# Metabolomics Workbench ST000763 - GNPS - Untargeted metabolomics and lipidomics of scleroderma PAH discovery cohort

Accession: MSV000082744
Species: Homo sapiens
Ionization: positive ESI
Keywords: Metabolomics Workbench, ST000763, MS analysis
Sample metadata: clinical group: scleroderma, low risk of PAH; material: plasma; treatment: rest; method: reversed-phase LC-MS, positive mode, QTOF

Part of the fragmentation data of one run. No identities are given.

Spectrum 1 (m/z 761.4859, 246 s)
main peaks (> 20 %): [761.4824, 219.1741]
other peaks (≤ 20 %): [744.4550, 179.1062, 688.3943, 632.3307, 203.1423]

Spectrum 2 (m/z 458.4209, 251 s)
main peaks (> 20 %): [88.1126, 458.4157, 398.2969]
other peaks (≤ 20 %): [285.1672, 286.1680, 416.3352, 155.0343, 173.0417, 441.3355, 397.2847, 89.1151, 174.0452, 357.2827, 88.0766, 371.2044]

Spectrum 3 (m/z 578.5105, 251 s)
main peaks (> 20 %): [561.4851, 578.5065, 543.4773]
other peaks (≤ 20 %): [525.4620, 405.3634, 348.1833, 279.2273, 518.2418, 280.2336, 347.1742, 560.4795, 403.3675, 321.2793, 414.2639, 292.1067, 281.2328, 404.2396, 293.2495]

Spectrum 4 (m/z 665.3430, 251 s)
main peaks (> 20 %): [665.3446, 237.1640]
other peaks (≤ 20 %): [119.0868, 429.1847, 133.0654, 369.2342, 441.1935, 411.1734, 279.1201, 413.2629, 531.3012, 413.1877, 307.1140, 411.1991, 545.2315, 251.1367, 235.1442, 429.1990]

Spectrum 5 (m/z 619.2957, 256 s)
main peaks (> 20 %): [619.2948]
other peaks (≤ 20 %): [589.2822, 117.0114, 361.1513, 563.2159, 563.2331, 407.1203, 533.2067, 339.2492, 417.2106, 559.3465, 473.2776, 533.2290, 229.1149, 617.3098, 88.1112]

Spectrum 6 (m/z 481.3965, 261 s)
main peaks (> 20 %): [481.3979, 88.1132, 89.1171]
other peaks (≤ 20 %): [413.2641, 463.4194, 90.1182, 445.4028, 446.3710, 132.1369, 380.2386, 361.2181, 464.4454, 323.2297, 314.2561, 421.2271, 394.2474, 423.3427, 69.0713]

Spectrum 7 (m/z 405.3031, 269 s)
main peaks (> 20 %): [405.2992, 149.0230]
other peaks (≤ 20 %): [322.2220, 167.0331, 322.1914, 71.0872, 275.1632, 345.3471, 261.1483, 85.0992, 370.3515, 57.0721, 363.2032, 346.3156, 275.1753, 280.1287, 263.0854, 240.8986]

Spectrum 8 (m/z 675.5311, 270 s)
main peaks (> 20 %): [675.5339, 184.0721]
other peaks (≤ 20 %): [338.3406, 185.0767, 186.0780, 323.1363, 321.3141, 616.1826, 657.5071, 353.1874]

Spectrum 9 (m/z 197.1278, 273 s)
main peaks (> 20 %): [197.1312, 113.0348, 155.0840, 155.1156, 84.0809, 155.9830]
other peaks (≤ 20 %): [113.9483, 155.0945, 152.9257, 113.0780]

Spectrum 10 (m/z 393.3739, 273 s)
main peaks (> 20 %): [150.0271, 149.0235, 151.0282, 393.3730]
other peaks (≤ 20 %): [109.1013, 168.0375, 281.1661, 167.0349, 169.0393, 57.0726, 71.0876, 267.2675, 280.1668, 279.1571, 114.1365, 113.1342, 122.0303, 67.0558]

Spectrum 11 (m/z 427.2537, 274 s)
main peaks (> 20 %): [427.2494]
other peaks (≤ 20 %): [179.0003, 164.9854, 247.0607, 88.1145, 329.1418, 261.0765, 194.9952, 410.4081, 329.1567, 180.9797, 261.0904, 409.3361, 345.2273, 410.4168]

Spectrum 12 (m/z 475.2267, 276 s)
main peaks (> 20 %): [419.1655, 475.2273, 418.1625]
other peaks (≤ 20 %): [417.1569, 147.0204, 363.1038, 362.1024, 361.0990, 148.0231, 149.0257, 147.1163, 165.0303, 335.1801, 229.0045, 307.0390, 305.0308, 210.9930, 230.0039]

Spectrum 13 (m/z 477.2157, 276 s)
main peaks (> 20 %): [417.1592, 335.1773, 361.0966, 279.1154, 271.2055]
other peaks (≤ 20 %): [305.0342, 223.0518, 215.1433, 477.2172, 243.1749, 213.1639, 159.0798, 193.0405, 57.0723, 147.1172, 241.0633, 297.1255, 205.0416]

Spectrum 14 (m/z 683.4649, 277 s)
main peaks (> 20 %): [623.3168]
other peaks (≤ 20 %): [622.3120, 567.2514, 511.1898, 510.1877, 566.2505, 624.4372, 621.3156, 500.4455, 509.1857, 454.1314, 336.1852, 455.1271, 337.1885, 335.1782, 280.1206, 272.2096, 565.2512]

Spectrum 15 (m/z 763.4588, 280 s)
main peaks (> 20 %): [143.1539, 763.4474]
other peaks (≤ 20 %): [143.1175, 703.2968, 621.3057, 643.2909]

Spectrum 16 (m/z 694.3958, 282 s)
main peaks (> 20 %): [694.3989]
other peaks (≤ 20 %): [579.5360, 74.0982, 621.3060, 184.0735]

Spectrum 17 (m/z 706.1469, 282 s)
main peaks (> 20 %): [646.2965, 645.2965, 86.0982, 621.3248, 621.3038]
other peaks (≤ 20 %): [184.0738, 431.0866, 645.2693, 509.1516, 373.0922, 447.0965, 671.1815, 85.0771, 644.2822, 622.3007, 621.2625, 281.0581, 374.1019]

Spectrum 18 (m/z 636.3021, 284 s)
main peaks (> 20 %): [619.2969]
other peaks (≤ 20 %): [621.3013, 337.1559, 589.2734, 533.2121, 265.0924, 409.1962, 321.1611, 265.1071, 465.2537, 337.1733, 617.3209, 601.4915, 580.3711, 184.0687, 563.2266, 621.3297]

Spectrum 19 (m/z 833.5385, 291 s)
main peaks (> 20 %): [833.5402, 816.5160, 219.1741]
other peaks (≤ 20 %): [760.4537, 598.3488, 542.2844, 704.3875, 380.1817, 648.3282, 486.2225, 324.1201, 414.2691, 770.5179, 163.1117, 442.3015, 413.2671, 443.3100, 415.2706]

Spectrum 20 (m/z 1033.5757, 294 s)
main peaks (> 20 %): [1033.5658, 413.2657, 643.2905]
other peaks (≤ 20 %): [1030.2708]

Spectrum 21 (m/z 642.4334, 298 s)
main peaks (> 20 %): [625.4094, 642.4402]
other peaks (≤ 20 %): [601.4412, 105.0712, 625.3294, 385.2982, 119.0878, 505.3480, 519.3421, 519.3222, 239.2403, 607.4274, 607.3962, 625.3024, 88.1110, 252.1750, 505.3649, 257.2478]

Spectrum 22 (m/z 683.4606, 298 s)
main peaks (> 20 %): [683.4626, 623.3255]
other peaks (≤ 20 %): [623.3026, 622.3006, 623.4376, 567.2523, 59.0630, 624.4917, 293.2063, 665.5005, 621.3038, 413.2616, 567.2332, 510.1696, 280.1211, 566.2594, 509.1832, 514.4734]

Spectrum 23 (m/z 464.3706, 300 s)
main peaks (> 20 %): [464.3735, 74.0980]
other peaks (≤ 20 %): [88.1125, 446.3954, 149.0243, 447.3761, 417.3124, 429.3808, 423.3204, 111.0958, 165.0291, 100.1112, 332.2952, 323.1786, 137.0069, 171.1368, 165.0426]

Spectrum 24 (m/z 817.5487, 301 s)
main peaks (> 20 %): [817.5455, 688.3920, 219.1740]
other peaks (≤ 20 %): [744.4544, 800.5212, 632.3307, 470.2279, 179.1071, 526.2924, 582.3498, 163.1110, 364.1869, 576.2749, 713.4846, 308.1227, 346.1772, 697.5256, 757.5514]

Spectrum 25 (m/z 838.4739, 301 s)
main peaks (> 20 %): [838.4763]
other peaks (≤ 20 %): [778.4925, 697.5574, 779.4723, 561.4885, 698.5182, 184.0736, 778.4550, 807.5017, 165.0910, 430.3830, 429.3808, 429.3613, 166.0869, 485.3652, 780.5463, 699.5506, 698.5550]

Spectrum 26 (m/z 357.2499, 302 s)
main peaks (> 20 %): [357.2505, 348.2458, 162.9455]
other peaks (≤ 20 %): [236.2399, 136.9319, 222.0188, 340.3469, 88.1113, 270.2158, 133.0672, 173.1278, 348.7465, 340.3203, 102.1264, 163.9537, 264.2803, 264.2608, 133.0563]

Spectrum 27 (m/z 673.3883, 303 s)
main peaks (> 20 %): [656.4512, 184.0756, 119.0901, 656.4240, 497.2845, 283.1745]
other peaks (≤ 20 %): [521.3652, 521.3942]

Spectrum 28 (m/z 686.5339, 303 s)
main peaks (> 20 %): [675.5392, 638.4493, 184.0731, 514.4619, 686.5276]
other peaks (≤ 20 %): [676.5439, 639.4561, 492.4804, 515.4590, 657.5370, 86.0958, 639.4377, 656.9774, 657.0072, 474.4729, 474.4549]

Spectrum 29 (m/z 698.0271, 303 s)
main peaks (> 20 %): [639.4537, 638.4512, 515.4607, 514.4589]
other peaks (≤ 20 %): [698.0266, 146.9818, 493.4852, 474.4638, 86.0982, 696.3025, 640.4449, 695.2841]

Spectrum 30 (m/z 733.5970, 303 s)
main peaks (> 20 %): [675.5422, 184.0728]
other peaks (≤ 20 %): [733.5921]

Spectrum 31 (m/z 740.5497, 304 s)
main peaks (> 20 %): [698.5256, 697.5261, 88.1131, 282.2791, 638.4527]
other peaks (≤ 20 %): [350.3400, 639.4501, 514.4648, 699.5290, 616.4215, 515.4486, 184.0733, 557.4727, 719.4995, 617.4210, 699.5599, 618.4279, 697.5903]

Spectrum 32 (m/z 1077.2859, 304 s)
main peaks (> 20 %): [697.5232, 1077.2795]
other peaks (≤ 20 %): [638.4536, 698.5248, 1046.2833, 514.4589, 782.5063, 639.4642, 699.5280, 1016.7538, 639.4333, 515.4628, 514.4989]

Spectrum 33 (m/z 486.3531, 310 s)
main peaks (> 20 %): [486.3565, 88.1127]
other peaks (≤ 20 %): [399.2469, 59.0594]

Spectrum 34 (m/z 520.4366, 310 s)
main peaks (> 20 %): [520.4345, 88.1143, 351.2836, 503.3684]
other peaks (≤ 20 %): [369.2972, 503.3022, 414.2656, 239.2346, 102.1249, 371.1151, 100.1100, 133.0933, 130.1210, 147.1202, 503.3243, 130.1014, 184.0769, 130.1629]

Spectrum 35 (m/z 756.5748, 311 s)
main peaks (> 20 %): [184.0723, 545.5089, 723.5458, 664.4629, 540.4730, 185.0755]
other peaks (≤ 20 %): [697.5060, 366.3720, 186.0788, 724.5452, 562.5435, 720.5347, 177.1660, 697.4753, 573.5091, 137.1314, 723.5171, 327.3132]

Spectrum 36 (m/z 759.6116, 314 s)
main peaks (> 20 %): [701.5586, 184.0734]
other peaks (≤ 20 %): [759.6110]

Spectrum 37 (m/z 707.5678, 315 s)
main peaks (> 20 %): [707.5660, 648.4932]
other peaks (≤ 20 %): [524.4996, 494.4933, 500.4792, 518.4966, 184.0730]

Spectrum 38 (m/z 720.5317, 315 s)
main peaks (> 20 %): [720.5306]
other peaks (≤ 20 %): [621.3500, 518.4905, 184.0725, 500.4850, 691.0002, 680.4271, 100.1117, 691.4990, 558.5104, 313.1447, 461.7899, 391.2850, 346.0088, 280.2621, 185.0756, 149.0238]

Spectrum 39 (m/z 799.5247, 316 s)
main peaks (> 20 %): [799.5294]
other peaks (≤ 20 %): [391.2843, 392.2883, 149.0236, 219.1743, 680.4387, 444.2229, 503.2913, 217.1598, 740.4482, 279.1594, 184.0745, 167.0317, 723.5450, 782.5062, 650.4193, 150.0277, 740.4803]

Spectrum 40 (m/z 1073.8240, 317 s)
main peaks (> 20 %): [723.5428, 1073.8110, 724.5402]
other peaks (≤ 20 %): [664.4564, 664.4805, 1013.5048, 1011.6630, 822.4774, 882.5781, 540.4743, 683.4003, 1014.4239, 812.5186, 727.5114, 716.5699, 1012.0495, 541.4644, 884.6234]

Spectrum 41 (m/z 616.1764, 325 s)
main peaks (> 20 %): [616.1749, 557.3923]
other peaks (≤ 20 %): [557.1639, 557.1443, 104.1087, 265.2704, 557.1873, 369.3547, 226.1586, 283.0623]

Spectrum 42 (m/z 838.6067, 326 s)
main peaks (> 20 %): [780.5519, 838.6064]
other peaks (≤ 20 %): [184.0726, 753.5237, 694.4471, 711.5307]

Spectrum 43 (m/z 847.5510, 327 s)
main peaks (> 20 %): [847.5599, 830.5327, 770.5080]
other peaks (≤ 20 %): [787.5319, 718.4045, 552.3485, 612.3635, 219.1727, 574.2554, 774.4639, 664.5707, 552.3297, 394.2029, 686.3962, 630.3127, 774.4850, 774.5419, 749.5580]

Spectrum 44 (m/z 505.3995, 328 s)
main peaks (> 20 %): [505.4007, 59.0626]
other peaks (≤ 20 %): [115.0882, 321.2711, 219.1810, 470.3850, 149.0290]

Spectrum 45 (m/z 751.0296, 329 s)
main peaks (> 20 %): [751.0279, 730.5309, 690.4853, 184.0728, 691.4860]
other peaks (≤ 20 %): [693.4462, 567.4930, 566.4778, 566.5037, 731.5374, 692.4905, 568.5015, 569.4634, 547.4781, 693.5164, 569.4387, 693.4167, 504.3466]

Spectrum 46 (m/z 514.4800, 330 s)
main peaks (> 20 %): [514.4822, 88.1115]
other peaks (≤ 20 %): [479.4441, 413.2768, 100.1105]

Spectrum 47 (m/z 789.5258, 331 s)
main peaks (> 20 %): [731.5414]
other peaks (≤ 20 %): [184.0726, 730.5388, 752.5175, 185.0757, 753.5257, 767.4600, 693.4530, 600.4999]

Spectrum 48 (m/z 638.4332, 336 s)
main peaks (> 20 %): [638.4321, 621.3098, 88.1132]
other peaks (≤ 20 %): [509.1847, 565.2474, 453.1163, 335.1742, 279.1150, 271.2059, 223.0529, 215.1416]

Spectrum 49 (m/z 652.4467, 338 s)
main peaks (> 20 %): [652.4436, 102.1290]
other peaks (≤ 20 %): [635.3712, 635.3396, 551.3287, 101.1099, 635.3980, 617.5029]

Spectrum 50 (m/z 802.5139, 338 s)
main peaks (> 20 %): [219.1741, 220.1770, 785.5259]
other peaks (≤ 20 %): [729.4655, 203.1435, 799.9906, 673.4030, 204.1471, 617.3426, 567.3611, 743.4554, 619.4694, 561.2750, 728.4614, 784.5244]

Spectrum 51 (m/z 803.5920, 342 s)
main peaks (> 20 %): [219.1743, 220.1778, 786.5294, 744.4648, 620.4728]
other peaks (≤ 20 %): [221.1808, 413.2666, 619.4694, 745.5569, 730.4720, 184.0730, 743.4623, 598.4907]

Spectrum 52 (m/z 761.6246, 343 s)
main peaks (> 20 %): [703.5742, 184.0735, 761.6182]
other peaks (≤ 20 %): [744.5507]

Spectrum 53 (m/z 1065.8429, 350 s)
main peaks (> 20 %): [703.5718, 782.5730, 725.5552, 783.5706, 1065.8285, 805.5416, 184.0715, 744.5480]
other peaks (≤ 20 %): [1065.8586, 805.5787, 804.5471, 666.4926, 726.5460, 714.5587, 666.4589, 911.5414, 784.5757]

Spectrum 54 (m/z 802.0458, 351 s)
main peaks (> 20 %): [802.0438, 744.5536, 219.1743]
other peaks (≤ 20 %): [220.1770, 502.3318, 184.0724, 785.5294, 503.3333, 661.9238, 599.5029, 619.4756, 784.5339, 761.4489, 782.5710, 798.5695, 799.4808, 783.5952, 203.1425]

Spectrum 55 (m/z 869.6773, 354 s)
main peaks (> 20 %): [782.5699]
other peaks (≤ 20 %): [184.0738]

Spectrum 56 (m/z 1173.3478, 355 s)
main peaks (> 20 %): [751.5710, 752.5715, 804.5537]
other peaks (≤ 20 %): [753.5867, 805.5295, 1143.3562, 730.5986, 754.5223, 692.5109, 729.5878, 1155.3208, 798.5750, 1143.3201, 692.4800, 828.5331, 725.5579, 1141.7919, 693.4977]

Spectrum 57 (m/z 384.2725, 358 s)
main peaks (> 20 %): [384.2749, 375.2650, 162.9479]
other peaks (≤ 20 %): [262.2595, 222.0182, 381.1512, 345.7292, 184.0707, 367.3560, 136.9343, 288.9327, 308.2932, 264.2691, 375.7682, 86.0951, 193.0908, 297.2312, 163.1239]

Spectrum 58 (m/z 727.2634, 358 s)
main peaks (> 20 %): [668.4969, 544.5065]
other peaks (≤ 20 %): [586.4867, 522.5261, 146.9826, 585.4858, 586.5099]

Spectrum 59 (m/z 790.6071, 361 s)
main peaks (> 20 %): [732.5517, 369.3513]
other peaks (≤ 20 %): [404.3889, 184.0732, 649.5169, 605.5442, 386.3803]

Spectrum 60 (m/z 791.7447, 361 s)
main peaks (> 20 %): [733.5560, 369.3516, 370.3566]
other peaks (≤ 20 %): [184.0731, 404.3908, 405.3932, 650.5261, 732.5544, 754.5359, 758.5566, 755.5359, 754.5107, 791.7350, 759.5726, 386.3708, 645.4886, 759.5532, 769.4924]

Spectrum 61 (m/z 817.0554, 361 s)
main peaks (> 20 %): [808.5732, 806.5679, 807.5662, 809.5822, 184.0728, 810.5925]
other peaks (≤ 20 %): [645.4854, 769.4671, 185.0774, 769.4918, 805.5553, 804.5529, 623.5027, 124.9998, 186.0781, 646.4872, 550.3331, 496.3346]

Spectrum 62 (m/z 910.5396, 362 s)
main peaks (> 20 %): [828.5506, 809.5831]
other peaks (≤ 20 %): [769.4789, 645.4823, 810.5854, 184.0723, 808.5688, 627.5250, 650.5326, 283.0172, 808.6008, 807.5727]

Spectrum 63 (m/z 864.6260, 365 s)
main peaks (> 20 %): [806.5676, 864.6233]
other peaks (≤ 20 %): [184.0730, 540.5344, 522.5236, 604.5364]

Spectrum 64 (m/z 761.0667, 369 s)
main peaks (> 20 %): [184.0741, 185.0772]
other peaks (≤ 20 %): [186.0786, 125.0006, 86.0981, 758.1501]

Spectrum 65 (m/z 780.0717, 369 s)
main peaks (> 20 %): [759.5724, 758.5678, 760.5765, 721.4767, 184.0739, 597.4828]
other peaks (≤ 20 %): [575.5094, 185.0762, 146.9820, 761.5638]

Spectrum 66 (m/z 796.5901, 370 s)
main peaks (> 20 %): [796.5807]
other peaks (≤ 20 %): [184.0735, 737.4537, 782.5646, 575.4933]

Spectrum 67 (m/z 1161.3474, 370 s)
main peaks (> 20 %): [782.5677, 758.5685, 780.5519, 781.5538, 759.5678, 1161.3340, 783.5716, 805.5581]
other peaks (≤ 20 %): [184.0742, 806.5502, 804.5638, 804.5349, 760.5807, 760.5627, 784.5765, 575.5212, 721.4751, 784.5488]

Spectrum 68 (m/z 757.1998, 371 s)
main peaks (> 20 %): [184.0730]
other peaks (≤ 20 %): [185.0779, 124.9972, 186.0769, 478.3227, 86.0993]

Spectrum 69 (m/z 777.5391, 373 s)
main peaks (> 20 %): [777.5425]
other peaks (≤ 20 %): [502.3284, 478.3269, 758.5684, 649.4222, 575.5039, 737.4431, 592.5364, 184.0730, 664.2606, 759.5760, 649.9298, 479.3322, 503.3362, 775.0512, 772.5145, 637.4198, 576.5063]

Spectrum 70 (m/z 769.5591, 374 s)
main peaks (> 20 %): [758.5682, 184.0736]
other peaks (≤ 20 %): [759.5715, 721.4768, 597.4831, 185.0764, 600.5038, 575.5004, 628.5248, 760.5696, 761.5784, 722.4776, 623.4994, 764.5181, 598.4813, 146.9821, 762.5768, 502.3298]

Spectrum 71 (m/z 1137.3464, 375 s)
main peaks (> 20 %): [758.5710, 784.5873]
other peaks (≤ 20 %): [1137.3384, 759.5742, 184.0718, 760.5655, 785.5830, 522.3584, 759.5453, 731.6280, 730.5850, 504.3401, 522.3361]

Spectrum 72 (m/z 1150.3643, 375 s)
main peaks (> 20 %): [758.5675, 784.5863]
other peaks (≤ 20 %): [184.0728, 759.5792, 785.5941, 759.5449, 732.5451, 760.5618, 1150.3633, 782.5748, 808.5919, 780.5349]

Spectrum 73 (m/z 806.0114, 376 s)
main peaks (> 20 %): [785.5849, 747.4914, 623.4998, 184.0735, 784.5845, 786.5909]
other peaks (≤ 20 %): [601.5212, 146.9820, 185.0763, 803.9714, 465.2284, 124.9968, 745.1000, 804.0399, 524.3148, 804.0021, 526.3243, 502.3295]

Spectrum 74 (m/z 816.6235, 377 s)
main peaks (> 20 %): [758.5676, 184.0728]
other peaks (≤ 20 %): [631.5508, 808.5881, 784.5856, 630.5531, 629.5531, 809.5855]
